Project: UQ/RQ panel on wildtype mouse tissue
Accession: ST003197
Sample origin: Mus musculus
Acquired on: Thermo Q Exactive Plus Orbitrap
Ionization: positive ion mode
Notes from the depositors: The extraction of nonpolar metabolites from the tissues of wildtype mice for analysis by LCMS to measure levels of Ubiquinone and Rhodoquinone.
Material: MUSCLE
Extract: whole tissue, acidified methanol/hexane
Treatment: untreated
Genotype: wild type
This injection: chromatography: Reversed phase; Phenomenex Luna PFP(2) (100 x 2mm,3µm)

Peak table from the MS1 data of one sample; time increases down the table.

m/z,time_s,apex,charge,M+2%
836.713,280,3.5e4,-,-
735.528,280,3.4e4,-,-
718.405,280,3.4e4,-,-
980.782,280,3.3e4,-,-
780.545,280,3.0e4,-,-
778.547,280,2.9e4,-,-
805.569,280,2.7e4,1,-
779.543,280,2.7e4,-,-
614.479,280,2.7e4,-,-
636.423,280,2.6e4,-,-
798.521,280,2.2e4,-,-
602.599,280,2.1e4,-,-
828.676,281,5.4e4,-,-
811.559,281,3.8e4,-,-
627.389,281,3.7e4,-,-
639.416,281,3.4e4,1,-
790.551,281,3.2e4,-,-
708.767,281,2.6e4,-,-
974.723,281,2.4e4,-,-
715.453,281,2.2e4,-,-
809.384,282,5.5e4,-,-
664.270,282,4.6e4,-,-
663.153,282,4.3e4,-,-
765.375,282,4.3e4,-,-
753.951,282,3.8e4,-,-
821.572,282,3.2e4,-,-
968.693,282,3.0e4,-,-
745.512,282,2.6e4,-,-
702.618,282,2.1e4,-,-
945.713,282,5.5e4,-,-
803.603,282,5.4e4,-,-
950.680,282,5.2e4,-,-
680.723,282,5.0e4,1,-
770.622,282,5.0e4,-,-
930.704,282,4.9e4,-,-
827.606,282,4.8e4,-,-
706.494,282,4.4e4,-,-
955.741,282,4.0e4,-,-
847.628,282,3.9e4,1,-
823.570,282,3.7e4,-,-
734.668,282,3.4e4,-,-
810.557,282,3.4e4,-,-
875.632,282,3.0e4,-,-
651.445,282,2.9e4,-,-
787.460,282,2.7e4,-,-
603.445,282,2.6e4,-,-
756.344,282,2.6e4,-,-
810.361,282,2.4e4,-,-
878.601,282,2.1e4,-,-
605.610,282,2.1e4,-,-
616.623,283,5.6e4,-,-
797.544,283,5.5e4,-,-
916.696,283,5.2e4,-,-
967.664,283,5.1e4,-,-
957.713,283,5.1e4,-,-
777.566,283,4.9e4,-,-
662.442,283,4.6e4,-,-
795.519,283,4.0e4,-,-
749.530,283,3.9e4,-,-
851.599,283,3.8e4,-,-
862.623,283,3.8e4,-,-
629.599,283,3.8e4,-,-
845.642,283,3.7e4,-,-
729.526,283,2.7e4,-,-
642.509,283,2.5e4,-,-
990.734,283,2.3e4,-,-
959.716,283,4.9e4,-,-
961.726,283,4.9e4,-,-
800.574,283,4.2e4,-,-
962.744,283,3.2e4,-,-
877.577,283,3.2e4,-,-
796.661,283,2.7e4,-,-
993.666,283,2.4e4,-,-
746.541,283,2.2e4,-,-
788.610,284,5.1e4,-,-
794.688,284,3.4e4,-,-
900.664,285,4.7e4,-,-
798.677,285,3.6e4,-,-
815.663,285,3.5e4,-,-
973.731,285,3.4e4,-,-
795.540,285,2.9e4,-,-
787.591,285,5.8e4,-,-
675.501,285,5.5e4,1,-
753.497,285,5.2e4,-,-
839.663,285,5.2e4,-,-
853.596,285,5.1e4,-,-
731.422,285,5.0e4,-,-
833.435,285,4.5e4,-,-
961.714,285,4.5e4,-,-
659.529,285,4.4e4,-,-
963.725,285,4.3e4,-,-
674.495,285,4.3e4,-,-
757.602,285,3.9e4,-,-
960.722,285,3.6e4,-,-
691.484,285,3.5e4,-,-
658.604,285,3.4e4,-,-
769.613,285,3.3e4,-,-
705.495,285,3.3e4,-,-
804.587,285,3.1e4,1,-
694.464,285,3.0e4,-,-
656.504,285,3.0e4,-,-
715.436,285,3.0e4,-,-
874.778,285,2.9e4,-,-
646.459,285,2.9e4,-,-
743.547,285,2.9e4,-,-
849.576,285,2.9e4,-,-
695.581,285,2.7e4,-,-
981.703,285,2.3e4,-,-
630.489,285,2.3e4,-,-
995.690,285,2.2e4,-,-
778.682,285,2.1e4,-,-
901.691,286,5.7e4,-,-
601.531,286,5.1e4,-,-
743.436,286,3.6e4,-,-
733.543,286,3.3e4,-,-
650.445,286,2.9e4,-,-
748.675,287,4.4e4,-,-
624.606,287,3.6e4,1,-
828.685,287,3.3e4,-,-
617.499,287,2.7e4,-,-
854.712,287,2.3e4,-,-
872.759,287,4.2e4,-,-
658.511,287,4.1e4,-,-
616.592,287,3.8e4,-,-
629.604,287,3.6e4,-,-
661.437,287,3.5e4,-,-
786.574,287,3.4e4,-,-
699.504,287,2.2e4,-,-
877.740,287,2.0e4,-,-
725.579,288,3.8e4,-,-
720.628,288,3.3e4,-,-
980.281,288,2.9e4,1,-
844.703,288,2.5e4,-,-
836.560,288,3.4e4,-,-
674.486,288,2.9e4,-,-
648.628,288,2.3e4,-,-
806.730,288,2.3e4,-,-
730.552,288,2.2e4,-,-
731.546,289,4.4e4,-,-
727.588,289,4.4e4,1,-
727.459,289,3.7e4,-,-
775.442,289,3.7e4,-,-
833.422,289,3.1e4,-,-
722.636,289,3.0e4,1,-
619.526,289,3.0e4,1,-
968.681,289,2.9e4,-,-
633.424,289,2.7e4,-,-
821.594,289,2.6e4,-,-
873.643,289,2.2e4,-,-
862.750,289,2.2e4,-,-
794.692,289,2.1e4,-,-
807.555,289,2.1e4,-,-
672.628,290,2.5e4,-,-
672.518,290,2.3e4,-,-
695.454,290,2.3e4,-,-
704.639,290,5.8e4,1,27
651.550,290,2.9e4,-,-
744.588,290,2.8e4,-,-
960.742,290,2.3e4,-,-
790.672,291,2.9e4,-,-
795.615,291,2.8e4,-,-
609.590,291,2.2e4,-,-
789.606,291,2.1e4,-,-
769.599,291,4.2e4,-,-
834.719,291,2.4e4,-,-
781.620,291,2.1e4,-,-
820.589,292,3.0e4,-,-
800.568,292,2.8e4,-,-
751.512,293,4.5e4,-,-
859.686,293,4.2e4,-,-
829.624,293,4.0e4,1,-
629.615,293,3.8e4,-,-
691.492,293,3.0e4,-,-
956.734,293,2.4e4,-,-
810.560,293,2.4e4,-,-
789.632,293,2.4e4,-,-
629.483,293,3.9e4,-,-
851.570,293,3.4e4,-,-
683.446,293,3.0e4,-,-
825.598,293,2.9e4,-,-
853.716,293,2.6e4,-,-
731.410,294,5.2e4,-,-
947.699,294,4.6e4,-,-
607.526,294,4.1e4,-,-
755.551,294,3.6e4,-,-
954.724,294,3.5e4,-,-
757.602,294,3.5e4,-,-
930.698,294,3.3e4,-,-
683.388,294,3.1e4,-,-
825.677,294,2.9e4,1,-
874.779,294,2.5e4,-,-
660.496,294,2.3e4,-,-
828.622,294,2.2e4,-,-
799.569,295,5.2e4,-,-
792.540,295,3.5e4,-,-
853.587,295,3.2e4,-,-
768.622,295,2.6e4,-,-
672.534,295,2.5e4,-,-
845.640,295,2.0e4,-,-
916.689,295,4.1e4,-,-
686.636,295,2.8e4,1,-
723.499,295,2.7e4,-,-
665.569,295,2.5e4,-,-
739.593,295,2.2e4,-,-
829.614,296,3.8e4,-,-
652.642,296,3.5e4,1,-
795.539,296,3.1e4,-,-
965.713,296,2.7e4,-,-
609.352,296,2.5e4,-,-
699.514,296,2.2e4,-,-
609.594,296,2.2e4,-,-
743.434,296,3.9e4,-,-
703.529,296,2.5e4,-,-
750.527,296,2.5e4,-,-
975.762,296,2.4e4,-,-
718.659,296,2.3e4,1,-
614.488,296,2.3e4,-,-
701.512,297,3.2e4,-,-
796.675,297,3.1e4,-,-
702.531,297,2.9e4,-,-
676.505,297,2.4e4,-,-
825.688,298,2.7e4,-,-
680.585,298,2.2e4,1,-
860.741,298,4.6e4,-,-
930.687,298,3.4e4,-,-
784.641,298,2.1e4,-,-
751.519,298,2.0e4,-,-
864.624,299,4.0e4,-,-
888.758,299,3.8e4,-,-
956.748,299,3.6e4,-,-
852.741,299,3.1e4,-,-
629.604,299,3.0e4,-,-
716.551,299,2.8e4,-,-
973.741,299,2.7e4,-,-
877.601,299,2.6e4,-,-
704.518,299,2.2e4,-,-
602.597,299,2.2e4,-,-
621.543,300,4.2e4,1,-
642.598,300,3.0e4,1,-
833.423,300,2.6e4,-,-
851.743,300,2.3e4,-,-
758.596,300,2.3e4,-,-
771.625,301,4.9e4,1,-
674.630,301,2.6e4,1,-
787.587,301,5.7e4,-,-
813.602,301,5.2e4,-,-
788.603,301,4.5e4,-,-
957.702,301,4.3e4,-,-
853.598,301,4.1e4,-,-
900.660,301,3.8e4,-,-
760.580,301,3.7e4,-,-
661.445,301,3.6e4,-,-
761.580,301,3.1e4,-,-
823.570,301,3.1e4,-,-
962.725,301,2.9e4,-,-
849.588,301,2.9e4,-,-
845.515,301,2.7e4,-,-
769.625,301,2.6e4,-,-
792.689,301,2.5e4,-,-
744.573,301,2.3e4,-,-
877.613,301,2.2e4,-,-
798.661,302,5.1e4,-,-
904.789,302,4.0e4,-,-
688.525,302,3.5e4,-,-
878.769,302,3.4e4,-,-
963.718,302,3.0e4,-,-
766.653,302,2.8e4,-,-
650.439,302,2.7e4,-,-
956.728,302,2.6e4,-,-
765.508,302,2.5e4,-,-
968.686,302,2.5e4,-,-
606.614,302,2.4e4,-,-
614.478,302,2.2e4,-,-
903.665,303,5.0e4,-,-
831.627,303,2.4e4,-,-
969.725,303,3.6e4,-,-
699.506,303,2.2e4,-,-
818.599,303,2.1e4,-,-
814.646,304,5.3e4,1,-
799.566,304,5.1e4,1,-
959.708,304,4.7e4,1,95
748.536,304,3.7e4,-,-
946.711,304,3.7e4,-,-
707.476,304,3.6e4,-,-
683.378,304,3.4e4,-,-
737.486,304,2.9e4,-,-
970.710,304,2.9e4,-,-
821.603,304,2.8e4,-,-
873.746,304,2.6e4,-,-
838.613,304,2.5e4,-,-
607.388,304,2.3e4,-,-
768.619,304,2.2e4,-,-
824.676,304,2.2e4,-,-
645.455,304,5.8e4,-,-
693.464,304,5.2e4,-,-
942.732,304,5.1e4,-,-
901.674,304,5.0e4,-,-
753.503,304,4.9e4,1,-
967.676,304,4.7e4,-,-
648.472,304,4.4e4,-,-
793.548,304,4.3e4,-,-
864.609,304,3.7e4,-,-
770.628,304,3.6e4,-,-
798.675,304,3.6e4,-,-
721.489,304,3.5e4,-,-
674.489,304,3.5e4,-,-
775.429,304,3.4e4,-,-
691.491,304,3.4e4,-,-
667.401,304,3.3e4,-,-
874.801,304,3.2e4,-,-
948.689,304,3.1e4,-,-
809.553,304,3.1e4,-,-
751.501,304,3.0e4,-,-
729.532,304,3.0e4,-,-
958.702,304,2.9e4,-,-
815.669,304,2.9e4,-,-
639.416,304,2.9e4,-,-
750.517,304,2.8e4,-,-
662.447,304,2.8e4,-,-
609.359,304,2.7e4,-,-
602.609,304,2.5e4,-,-
982.279,304,2.3e4,-,-
692.484,304,2.3e4,-,-
964.720,304,2.1e4,-,-
755.566,305,3.9e4,-,-
975.741,305,2.9e4,-,-
605.610,305,2.5e4,-,-
971.744,305,2.4e4,-,-
622.623,306,2.9e4,-,-
606.627,307,2.4e4,-,-
756.558,307,2.3e4,-,-
916.711,309,5.7e4,-,-
827.704,309,3.2e4,1,-
705.508,309,3.1e4,-,-
688.519,309,3.0e4,-,-
955.731,309,5.5e4,-,-
671.471,309,5.3e4,-,-
966.761,309,4.9e4,-,-
930.698,309,4.8e4,-,-
843.690,309,4.7e4,-,-
961.696,309,4.6e4,-,-
836.744,309,4.6e4,-,-
987.685,309,4.4e4,1,-
703.533,309,4.3e4,-,-
829.615,309,4.3e4,-,-
971.732,309,4.2e4,-,-
879.750,309,4.0e4,1,-
962.715,309,3.7e4,-,-
760.577,309,3.7e4,-,-
753.493,309,3.6e4,-,-
880.621,309,3.4e4,-,-
877.597,309,3.3e4,-,-
602.597,309,3.1e4,-,-
802.594,309,3.1e4,-,-
781.631,309,2.8e4,-,-
723.476,309,2.8e4,-,-
662.435,309,2.7e4,-,-
809.534,309,2.6e4,-,-
904.634,309,2.6e4,-,-
733.542,309,2.5e4,-,-
771.609,309,2.4e4,-,-
804.598,309,2.2e4,-,-
849.575,309,2.1e4,-,-
834.732,310,5.6e4,-,-
813.627,310,5.1e4,-,-
902.695,310,4.5e4,-,-
811.580,310,4.0e4,-,-
861.734,310,4.0e4,-,-
963.716,310,3.6e4,-,-
977.703,310,3.5e4,-,-
973.723,310,3.3e4,-,-
704.522,310,2.8e4,-,-
975.704,310,2.7e4,-,-
605.620,310,2.6e4,-,-
981.691,310,2.3e4,-,-
619.618,310,2.1e4,-,-
812.647,311,2.1e4,-,-
797.545,311,3.5e4,-,-
689.486,311,2.9e4,-,-
795.537,311,2.7e4,-,-
746.559,311,2.3e4,-,-
872.752,312,5.6e4,-,-
906.640,312,5.5e4,-,-
932.660,312,5.0e4,-,-
821.603,312,3.9e4,-,-
775.445,312,3.6e4,-,-
851.575,312,3.5e4,-,-
880.593,312,3.4e4,-,-
970.747,312,3.4e4,-,-
633.432,312,3.2e4,-,-
795.521,312,3.1e4,-,-
877.608,312,3.1e4,-,-
761.588,312,2.8e4,-,-
606.411,312,2.2e4,-,-
675.504,312,5.4e4,-,-
901.684,312,4.8e4,-,-
792.546,312,3.5e4,-,-
674.498,312,3.2e4,-,-
672.517,312,3.2e4,-,-
730.551,312,3.0e4,-,-
